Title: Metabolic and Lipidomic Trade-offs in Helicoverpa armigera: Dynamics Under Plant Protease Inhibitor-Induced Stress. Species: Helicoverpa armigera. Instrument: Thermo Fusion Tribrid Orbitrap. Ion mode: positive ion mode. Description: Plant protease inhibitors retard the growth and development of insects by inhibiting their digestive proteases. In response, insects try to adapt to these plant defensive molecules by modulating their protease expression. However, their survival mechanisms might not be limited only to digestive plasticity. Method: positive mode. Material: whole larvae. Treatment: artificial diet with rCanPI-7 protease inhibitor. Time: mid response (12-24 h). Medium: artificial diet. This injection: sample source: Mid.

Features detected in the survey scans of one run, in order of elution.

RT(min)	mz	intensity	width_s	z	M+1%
8.91	509.371	7.8e4	11	-	-
8.91	433.365	4.1e4	7	-	-
8.94	403.376	3.4e5	13	1	30
8.94	731.490	3.4e5	13	1	52
8.94	426.428	1.2e5	17	1	28
8.94	425.408	1.1e5	13	-	-
8.94	687.492	6.6e4	11	-	-
8.94	617.399	6.1e4	11	-	-
8.94	534.412	4.9e4	7	-	-
8.94	615.483	4.5e4	15	-	-
8.94	781.572	4.2e4	7	-	-
8.97	420.402	5.7e5	15	1	23
8.97	936.614	1.8e5	11	1	60
8.97	398.342	1.8e5	15	-	-
8.97	799.478	1.3e5	13	1	56
8.97	393.334	1.2e5	13	1	25
8.97	399.345	9.7e4	18	-	-
8.97	867.465	9.3e4	15	1	61
8.97	571.490	6.3e4	22	-	-
8.97	425.357	6.3e4	13	-	-
8.97	789.449	6.0e4	13	-	-
8.97	935.452	5.8e4	15	-	-
8.97	510.391	5.8e4	11	-	-
8.97	540.423	4.3e4	7	-	-
9.00	586.501	9.5e5	24	1	40
9.00	786.524	2.5e5	15	1	52
9.00	941.569	9.9e4	11	-	-
9.00	778.555	7.6e4	13	-	-
9.00	419.325	5.7e4	13	-	-
9.00	745.581	4.8e4	17	-	-
9.00	336.324	4.7e4	45	-	-
9.03	597.506	1.7e5	22	1	34
9.03	500.464	1.4e5	20	1	30
9.03	716.563	1.1e5	15	1	52
9.03	620.491	6.6e4	26	-	-
9.03	429.334	5.9e4	13	-	-
9.03	365.303	5.9e4	9	-	-
9.03	523.432	5.1e4	15	-	-
9.03	665.543	5.0e4	7	-	-
9.06	752.518	8.2e5	19	1	46
